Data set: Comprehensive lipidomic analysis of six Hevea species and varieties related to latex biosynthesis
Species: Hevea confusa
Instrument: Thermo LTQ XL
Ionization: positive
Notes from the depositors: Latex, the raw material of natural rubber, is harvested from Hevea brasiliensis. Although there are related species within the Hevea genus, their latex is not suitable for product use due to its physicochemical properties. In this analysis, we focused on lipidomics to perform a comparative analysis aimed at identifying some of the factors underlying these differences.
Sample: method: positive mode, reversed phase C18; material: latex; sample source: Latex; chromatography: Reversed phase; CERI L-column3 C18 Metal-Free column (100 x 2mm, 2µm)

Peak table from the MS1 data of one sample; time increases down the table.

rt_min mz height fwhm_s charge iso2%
0.18 341.1 3.1e3 10 - -
0.18 1303.2 1.8e3 4 - -
0.19 223.0 2.9e3 4 - -
0.25 1181.1 2.6e3 8 - -
0.26 1163.6 1.8e3 4 - -
0.33 221.1 4.3e3 3 - -
0.37 299.1 4.6e3 4 - -
0.37 341.1 3.9e3 6 - -
0.42 341.1 4.2e3 10 - -
0.42 209.1 1.7e3 4 - -
0.46 207.5 1.3e3 7 - -
0.48 382.0 2.6e3 7 - -
0.52 503.2 2.4e3 4 - -
0.54 299.1 6.0e3 18 - -
0.55 281.0 4.8e3 43 - -
0.59 221.1 4.4e3 34 - -
0.65 341.1 3.6e3 6 - -
0.70 200.9 1.3e3 6 - -
0.76 429.1 4.5e3 53 - -
0.77 223.1 2.4e3 3 - -
0.79 299.1 5.3e3 15 - -
0.82 219.1 1.8e3 7 - -
0.84 341.1 3.4e3 6 - -
1.02 382.0 1.7e3 5 - -
1.03 485.3 6.0e3 4 - -
1.04 355.1 7.7e3 41 - -
1.07 415.0 7.2e3 43 - -
1.11 629.4 5.5e3 12 - -
1.11 359.0 3.7e3 49 - -
1.17 499.4 8.4e3 12 - -
1.17 1146.6 2.5e3 18 - -
1.21 293.1 6.8e3 8 - -
1.21 268.0 4.4e3 10 - -
1.21 503.1 3.9e3 123 - -
1.21 503.1 3.6e3 37 - -
1.22 643.4 3.9e3 15 - -
1.23 555.4 2.2e3 10 - -
1.27 429.1 4.7e3 29 - -
1.27 385.3 3.9e3 19 - -
1.32 298.2 6.5e3 14 - -
1.32 513.4 3.0e3 20 - -
1.38 768.5 8.9e3 23 1 -
1.38 202.1 4.3e3 21 - -
1.38 757.4 3.3e3 13 - -
1.52 503.3 8.0e3 18 - -
1.52 467.3 7.9e3 8 - -
1.52 221.1 4.0e3 47 - -
1.66 341.1 4.2e3 4 - -
1.69 517.3 3.5e3 8 - -
1.71 216.1 3.2e3 10 - -
1.73 786.5 6.2e3 10 - -
1.73 788.5 2.1e3 6 - -
1.75 341.1 4.2e3 5 - -
1.75 359.0 3.5e3 4 - -
1.76 481.4 3.7e3 8 - -
1.79 755.5 5.1e3 8 - -
1.79 698.4 4.5e3 11 - -
1.79 598.4 3.9e3 10 - -
1.80 281.0 4.5e3 31 - -
1.81 299.1 5.7e3 66 - -
1.81 429.1 4.8e3 43 - -
1.81 359.0 4.0e3 3 - -
1.85 281.1 4.4e3 15 - -
1.85 341.1 2.7e3 4 - -
2.01 1146.6 2.2e3 13 - -
2.01 416.0 1.7e3 11 - -
2.02 281.1 3.0e3 13 - -
2.02 1163.7 1.9e3 7 - -
2.14 341.1 3.4e3 19 - -
2.18 851.5 8.9e3 25 - -
2.24 355.1 9.0e3 63 1 -
2.24 415.0 7.2e3 28 - -
2.24 299.1 6.6e3 39 - -
2.28 225.1 2.4e3 13 - -
2.29 219.2 2.3e3 10 - -
2.33 223.1 2.2e3 13 - -
2.38 415.2 2.7e3 8 - -
2.41 1181.0 2.1e3 9 - -
2.42 355.1 8.4e3 71 - -
2.42 503.1 5.8e3 10 - -
2.42 1106.7 3.8e3 223 - -
2.43 341.1 4.5e3 18 - -
2.43 281.0 4.2e3 50 - -
2.44 203.2 1.8e3 6 - -
2.48 223.1 2.6e3 12 - -
2.57 581.4 4.2e3 12 - -
2.67 1181.1 2.0e3 14 - -
2.69 221.1 5.0e3 37 - -
2.81 432.2 8.6e3 10 - -
2.81 295.1 3.5e3 11 - -
2.88 460.3 8.8e3 16 1 -
2.88 207.1 6.4e3 14 - -
2.88 453.2 3.8e3 10 - -
2.89 263.1 7.1e3 5 - -
2.89 900.5 3.4e3 12 - -
2.98 341.1 3.6e3 9 - -
3.01 299.1 5.2e3 36 - -
3.02 202.6 1.3e3 8 - -
3.25 219.1 2.2e3 8 - -
3.30 1146.6 2.5e3 22 - -
3.33 221.1 3.7e3 3 - -
3.34 341.1 4.1e3 11 - -
3.40 429.1 4.6e3 9 - -
3.43 299.1 5.4e3 54 - -
3.43 223.1 2.8e3 18 - -
3.45 415.0 7.1e3 161 - -
3.45 221.1 3.5e3 11 - -
3.49 281.1 7.0e3 6 - -
3.49 203.2 2.4e3 8 - -
3.51 438.2 4.0e3 38 - -
3.51 341.1 3.6e3 6 - -
3.57 1163.7 1.7e3 3 - -
3.59 341.1 3.4e3 3 - -
3.60 281.1 4.8e3 17 - -
3.63 503.1 3.9e3 50 - -
3.67 415.2 9.1e3 13 - -
3.68 341.1 3.4e3 7 - -
3.71 356.1 2.2e3 6 - -
3.72 223.1 2.3e3 8 - -
3.75 341.1 4.2e3 21 - -
3.77 1146.6 3.3e3 31 - -
3.80 1129.9 5.6e3 81 - -
3.80 221.1 5.3e3 43 - -
3.82 415.2 7.2e3 9 - -
3.87 1181.1 2.1e3 15 - -
3.88 223.1 2.3e3 6 - -
3.93 281.1 4.2e3 8 - -
3.96 415.2 6.5e3 4 1 -
4.02 281.1 2.4e3 3 - -
4.04 437.2 4.7e3 8 - -
4.14 341.1 3.6e3 6 - -
4.19 416.0 2.4e3 8 - -
4.21 341.1 3.8e3 12 - -
4.23 355.1 9.2e3 42 - -
4.24 299.1 6.0e3 7 - -
4.24 503.1 3.6e3 49 - -
4.28 355.1 8.6e3 9 - -
4.32 1181.1 2.4e3 3 - -
4.34 341.1 4.3e3 11 - -
4.34 503.1 3.1e3 15 - -
4.44 341.1 2.7e3 6 - -
4.46 359.0 4.9e3 165 - -
4.46 219.2 2.7e3 10 - -
4.53 341.1 4.0e3 9 - -
4.59 503.1 3.9e3 24 - -
4.60 355.1 8.2e3 22 - -
4.61 221.1 4.8e3 87 - -
4.61 219.2 1.7e3 3 - -
4.68 203.1 2.2e3 9 - -
4.73 223.1 2.5e3 18 - -
4.75 1146.6 2.5e3 12 - -
4.76 1106.7 3.7e3 198 - -
4.78 341.1 3.6e3 9 - -
4.83 212.4 1.4e3 4 - -
4.88 1307.2 2.0e3 4 - -
4.90 341.1 3.0e3 10 - -
4.93 299.1 5.7e3 49 - -
4.94 429.1 4.8e3 80 - -
4.94 1181.1 1.9e3 10 - -
4.98 341.1 3.9e3 15 - -
5.00 503.1 3.3e3 40 - -
5.01 223.1 2.5e3 10 - -
5.02 1303.2 1.8e3 6 - -
5.04 1146.6 2.7e3 29 - -
5.07 430.1 1.9e3 5 - -
5.09 281.1 5.3e3 17 - -
5.14 219.2 1.9e3 6 - -
5.21 299.0 4.3e3 6 - -
5.22 341.1 4.2e3 9 - -
5.23 209.1 1.5e3 9 - -
5.31 322.0 1.6e3 5 - -
5.35 1129.9 5.5e3 96 - -
5.36 203.2 2.4e3 15 - -
5.36 504.1 1.9e3 7 - -
5.48 223.1 3.0e3 18 - -
5.48 225.1 2.0e3 6 - -
5.50 341.1 3.7e3 5 - -
5.52 429.1 4.5e3 24 - -
5.61 223.1 2.3e3 9 - -
5.62 1146.6 2.7e3 40 - -
5.73 503.1 3.9e3 33 - -
5.74 341.1 3.7e3 10 - -
5.76 416.0 2.4e3 7 - -
5.81 341.1 4.0e3 4 - -
5.82 221.1 5.3e3 13 - -
5.82 281.1 2.6e3 15 - -
5.88 359.0 4.3e3 59 - -
5.88 341.1 3.7e3 9 - -
5.89 429.1 4.4e3 24 - -
5.92 503.1 3.8e3 73 - -
5.93 219.2 2.3e3 11 - -
5.93 209.0 1.5e3 6 - -
5.97 1181.1 2.0e3 6 - -
5.98 281.1 4.1e3 78 - -
6.03 221.1 5.1e3 19 - -
6.05 341.1 3.8e3 10 - -
6.08 223.0 2.0e3 8 - -
6.08 219.8 1.3e3 6 - -
6.14 341.1 4.2e3 9 - -
6.17 503.1 4.7e3 18 - -
